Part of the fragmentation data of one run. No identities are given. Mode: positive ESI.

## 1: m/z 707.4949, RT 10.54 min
**Vs (60-100%)** 117.0955; 175.1369; 389.2527; 410.2589; 439.2804; 447.2939; 468.3015; 505.3372; 563.3746; 679.4600

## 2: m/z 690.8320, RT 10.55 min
**Vs (60-100%)** 117.0955; 175.1372; 389.2529; 447.2943; 505.3345; 621.4189
**S (25-60%)** 463.2883; 563.3759; 637.4118; 679.4605

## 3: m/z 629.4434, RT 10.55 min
**Vs (60-100%)** 389.2521; 438.2891; 447.2935; 505.3358; 563.3772; 621.4178
**S (25-60%)** 117.0955; 380.2473; 409.2693; 467.3107

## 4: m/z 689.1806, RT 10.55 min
**Vs (60-100%)** 117.0953; 175.1371; 389.2516; 447.2938; 463.2884; 505.3336; 563.3748; 621.4175; 679.4582
**S (25-60%)** 417.2652

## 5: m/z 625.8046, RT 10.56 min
**Vs (60-100%)** 389.2520; 447.2940; 505.3358; 563.3763; 621.4179
**S (25-60%)** 117.0960; 380.2478; 409.2677; 438.2905; 467.3106

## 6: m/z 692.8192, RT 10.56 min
**Vs (60-100%)** 117.0956; 389.2519; 417.2665; 446.2877; 447.2924; 504.3298; 505.3351; 563.3756; 621.4180; 679.4606

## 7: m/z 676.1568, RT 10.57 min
**Vs (60-100%)** 117.0956; 175.1367; 389.2535; 419.2633; 447.2941; 505.3362; 535.3472; 563.3780; 621.4196; 651.4294

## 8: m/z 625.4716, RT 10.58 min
**Vs (60-100%)** 389.2529; 447.2949; 505.3358; 563.3777; 621.4197
**S (25-60%)** 117.0958; 175.1369; 409.2686; 438.2897; 467.3111

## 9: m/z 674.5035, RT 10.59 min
**Vs (60-100%)** 117.0957; 175.1373; 389.2529; 419.2626; 447.2953; 482.3170; 505.3363; 563.3782; 621.4186; 651.4307

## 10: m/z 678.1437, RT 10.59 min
**Vs (60-100%)** 117.0956; 389.2524; 424.2750; 438.2908; 447.2946; 453.2960; 482.3164; 505.3353; 563.3788; 621.4187

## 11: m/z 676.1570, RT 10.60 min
**Vs (60-100%)** 117.0962; 175.1376; 389.2544; 419.2638; 447.2951; 505.3357; 563.3798; 621.4203
**S (25-60%)** 593.3878; 651.4324

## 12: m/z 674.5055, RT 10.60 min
**Vs (60-100%)** 117.0961; 175.1377; 389.2539; 419.2654; 424.2763; 447.2953; 453.2963; 505.3374; 563.3792; 621.4199

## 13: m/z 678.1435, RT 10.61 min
**Vs (60-100%)** 117.0960; 389.2544; 424.2752; 447.2956; 453.2969; 477.3056; 482.3169; 505.3368; 563.3762; 621.4206

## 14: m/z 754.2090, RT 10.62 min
**Vs (60-100%)** 117.0959; 175.1380
**S (25-60%)** 99.0855; 133.0913; 157.1276; 233.1796; 447.2947; 505.3408; 679.4626; 750.5082

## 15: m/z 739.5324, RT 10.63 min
**Vs (60-100%)** 117.0959; 175.1377
**S (25-60%)** 99.0854; 157.1262; 233.1786; 447.2936; 505.3348; 563.3771; 736.1620; 736.4946

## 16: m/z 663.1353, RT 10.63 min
**Vs (60-100%)** 117.0957; 389.2533; 431.2826; 433.2792; 438.2919; 447.2958; 460.3045; 491.3204; 505.3359; 563.3771

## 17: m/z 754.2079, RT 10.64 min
**Vs (60-100%)** 117.0963; 175.1371; 447.2932; 621.4190
**S (25-60%)** 99.0855; 157.1267; 389.2546; 505.3355; 679.4608; 737.5054

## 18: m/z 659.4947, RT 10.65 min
**Vs (60-100%)** 117.0958; 175.1376; 389.2549; 433.2800; 447.2953; 491.3209; 505.3372; 563.3789; 607.4057; 621.4193

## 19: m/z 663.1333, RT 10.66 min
**Vs (60-100%)** 117.0957; 389.2536; 431.2816; 433.2793; 447.2939; 460.3035; 505.3358; 563.3802; 607.4036; 621.4207

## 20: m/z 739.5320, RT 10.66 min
**Vs (60-100%)** 117.0956; 175.1365
**S (25-60%)** 99.0855; 447.2948; 505.3359; 563.3759; 621.4210; 679.4632; 736.1587; 737.5052

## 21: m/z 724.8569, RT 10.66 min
**Vs (60-100%)** 117.0956; 175.1373
**S (25-60%)** 99.0854; 115.0803; 157.1265; 233.1781; 447.2934; 621.4171; 721.4834; 721.8228

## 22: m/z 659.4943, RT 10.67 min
**Vs (60-100%)** 117.0957; 175.1374; 389.2539; 433.2795; 447.2943; 491.3202; 505.3361; 563.3760; 607.4034; 621.4200

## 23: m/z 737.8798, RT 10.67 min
**Vs (60-100%)** 117.0957; 175.1370; 447.2950; 735.4901; 735.8247
**S (25-60%)** 389.2536; 505.3347; 621.4202; 679.4629; 736.1578

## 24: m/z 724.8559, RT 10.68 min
**Vs (60-100%)** 117.0959; 175.1363
**S (25-60%)** 157.1262; 447.2946; 505.3359; 563.3798; 621.4196; 679.4615; 681.4408; 721.4844

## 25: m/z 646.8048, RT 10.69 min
**Vs (60-100%)** 389.2520; 447.2941; 505.3369; 563.3779; 621.4194
**S (25-60%)** 117.0960; 175.1376; 409.2701; 438.2908; 643.7744

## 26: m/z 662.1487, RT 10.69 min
**Vs (60-100%)** 117.0961; 375.2385; 389.2536; 433.2798; 447.2953; 491.3208; 505.3371; 563.3776; 607.4053; 621.4204

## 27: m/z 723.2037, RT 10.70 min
**Vs (60-100%)** 117.0955; 175.1369; 447.2958; 720.8140; 721.1511; 721.4855
**S (25-60%)** 505.3369; 563.3773; 621.4186; 679.4612

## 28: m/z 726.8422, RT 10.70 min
**Vs (60-100%)** 117.0958; 175.1373; 389.2557; 439.2826; 447.2960; 563.3806; 621.4211; 679.4600
**S (25-60%)** 410.2625; 505.3344

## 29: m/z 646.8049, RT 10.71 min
**Vs (60-100%)** 389.2528; 447.2946; 505.3367; 563.3773; 621.4183
**S (25-60%)** 117.0958; 175.1374; 409.2707; 438.2905; 467.3117

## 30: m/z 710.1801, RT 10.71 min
**Vs (60-100%)** 117.0958; 175.1374; 447.2942
**S (25-60%)** 157.1261; 233.1774; 389.2532; 505.3343; 563.3760; 621.4199; 707.1447

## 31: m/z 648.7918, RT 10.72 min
**Vs (60-100%)** 389.2531; 409.2698; 438.2910; 447.2944; 467.3119; 505.3353; 563.3769; 621.4203
**S (25-60%)** 117.0957; 380.2489

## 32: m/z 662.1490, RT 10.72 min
**Vs (60-100%)** 117.0958; 175.1370; 389.2531; 433.2787; 447.2952; 491.3201; 505.3352; 563.3771; 607.4038; 621.4186

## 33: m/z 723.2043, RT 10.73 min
**Vs (60-100%)** 117.0958; 175.1373; 447.2949; 721.1514
**S (25-60%)** 389.2526; 468.3025; 505.3353; 563.3779; 679.4611; 721.4835

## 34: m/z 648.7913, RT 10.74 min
**Vs (60-100%)** 389.2531; 409.2703; 438.2899; 447.2948; 505.3362; 563.3784; 621.4199
**S (25-60%)** 380.2487; 467.3110; 496.3323

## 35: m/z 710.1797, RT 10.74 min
**Vs (60-100%)** 117.0958; 175.1373; 389.2538; 447.2950; 505.3367; 563.3788
**S (25-60%)** 233.1781; 621.4202; 679.4630; 695.4565

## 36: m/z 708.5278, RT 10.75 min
**Vs (60-100%)** 117.0957; 175.1371; 447.2942; 505.3372; 563.3762; 621.4203
**S (25-60%)** 389.2530; 446.2894; 475.3072; 679.4627

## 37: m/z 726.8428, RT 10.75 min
**Vs (60-100%)** 117.0958; 175.1380; 389.2537; 409.2692; 439.2806; 447.2939; 468.3014; 497.3223; 563.3768; 621.4191

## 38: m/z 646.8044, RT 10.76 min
**Vs (60-100%)** 389.2530; 447.2951; 505.3361; 563.3780; 621.4196
**S (25-60%)** 117.0959; 380.2500; 409.2698; 438.2907; 467.3114

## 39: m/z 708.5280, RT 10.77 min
**Vs (60-100%)** 117.0959; 175.1376; 389.2534; 446.2881; 447.2943; 505.3377; 563.3775; 621.4209; 679.4614; 695.4587

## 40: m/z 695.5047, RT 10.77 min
**Vs (60-100%)** 117.0957; 175.1374; 409.2695; 419.2641; 447.2961; 505.3366; 563.3802; 679.4605
**S (25-60%)** 389.2527; 621.4159

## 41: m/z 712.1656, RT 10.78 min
**Vs (60-100%)** 117.0959; 417.2662; 438.2910; 446.2886; 447.2942; 475.3091; 504.3276; 505.3367; 563.3774; 679.4606

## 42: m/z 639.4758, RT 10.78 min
**Vs (60-100%)** 117.0958; 175.1375; 389.2530; 409.2698; 438.2902; 447.2941; 505.3364; 563.3785
**S (25-60%)** 467.3146; 621.4186

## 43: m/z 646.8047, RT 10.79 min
**Vs (60-100%)** 389.2531; 447.2947; 505.3358; 563.3774; 621.4191
**S (25-60%)** 117.0953; 380.2486; 409.2699; 438.2900; 467.3107

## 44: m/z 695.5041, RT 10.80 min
**Vs (60-100%)** 117.0957; 175.1367; 419.2636; 447.2934; 477.3040; 505.3357; 563.3795; 621.4196; 651.4280; 679.4619

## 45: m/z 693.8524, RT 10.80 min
**Vs (60-100%)** 117.0956; 175.1370; 389.2539; 419.2630; 447.2945; 505.3364; 563.3792; 621.4188; 651.4300; 679.4634

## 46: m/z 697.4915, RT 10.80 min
**Vs (60-100%)** 117.0957; 389.2530; 424.2759; 447.2936; 453.2956; 482.3162; 505.3381; 563.3782; 621.4202; 679.4611

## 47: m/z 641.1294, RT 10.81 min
**Vs (60-100%)** 117.0958; 389.2535; 447.2948; 505.3361; 563.3783; 621.4199
**S (25-60%)** 175.1373; 409.2697; 438.2903; 467.3120

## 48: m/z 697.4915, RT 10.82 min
**Vs (60-100%)** 117.0960; 389.2547; 419.2627; 438.2895; 447.2947; 453.2957; 505.3364; 563.3777; 621.4181; 679.4600

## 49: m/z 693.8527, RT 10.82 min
**Vs (60-100%)** 117.0960; 175.1372; 389.2526; 447.2941; 453.2963; 505.3359; 563.3776; 621.4202; 651.4280; 679.4606

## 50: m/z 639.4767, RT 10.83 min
**Vs (60-100%)** 117.0954; 389.2528; 409.2717; 447.2941; 467.3125; 505.3348; 563.3776
**S (25-60%)** 175.1367; 438.2907; 621.4192

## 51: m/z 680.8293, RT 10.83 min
**Vs (60-100%)** 117.0954; 175.1371; 447.2933; 505.3355; 563.3781; 677.4579; 677.7057; 677.7921; 677.9620; 678.6992

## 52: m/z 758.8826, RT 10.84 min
**Vs (60-100%)** 117.0967; 175.1366; 755.5066
**S (25-60%)** 99.0850; 157.1276; 233.1787; 563.3755; 679.4579; 755.1721; 755.8406

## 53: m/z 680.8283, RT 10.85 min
**Vs (60-100%)** 117.0955; 175.1366; 389.2521; 447.2954; 491.3199; 505.3377; 563.3770; 621.4178; 677.4581; 677.7070

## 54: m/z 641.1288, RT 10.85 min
**Vs (60-100%)** 117.0956; 389.2541; 447.2943; 505.3359; 563.3760; 621.4202
**S (25-60%)** 175.1371; 380.2478; 409.2690; 438.2898

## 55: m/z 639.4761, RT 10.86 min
**Vs (60-100%)** 117.0964; 175.1371; 389.2519; 447.2946; 505.3373
**S (25-60%)** 380.2494; 409.2685; 438.2888; 563.3747; 621.4208

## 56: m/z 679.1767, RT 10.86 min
**Vs (60-100%)** 117.0958; 389.2528; 431.2804; 433.2806; 447.2946; 460.3017; 505.3354; 621.4198; 665.4462; 677.4565

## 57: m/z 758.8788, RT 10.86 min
**Vs (60-100%)** 117.0958; 175.1371
**S (25-60%)** 99.0862; 115.0802; 133.0898; 157.1262; 233.1793; 505.3353; 737.4969; 755.1732

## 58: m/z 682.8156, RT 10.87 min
**Vs (60-100%)** 117.0960; 175.1370; 389.2529; 431.2826; 433.2779; 438.2902; 447.2941; 460.3028; 491.3207; 679.4621

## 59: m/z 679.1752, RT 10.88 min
**Vs (60-100%)** 117.0954; 175.1364; 389.2535; 433.2798; 447.2943; 460.3042; 491.3206; 505.3340; 563.3779; 621.4211

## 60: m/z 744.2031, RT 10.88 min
**Vs (60-100%)** 117.0957; 175.1366; 741.1696
**S (25-60%)** 115.0794; 157.1274; 233.1790; 447.2938; 505.3365; 709.4732; 740.8305

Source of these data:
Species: Mus musculus
Instrument: impact
Extract: 50% methanol
Material: feces
Health: healthy
Method: LC-MS C18 positive ESI, maXis Impact
Infection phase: post
Latitude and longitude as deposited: 32.84 N, 117.26 W
Time: day 10 post-infection
Treatment: uninfected control
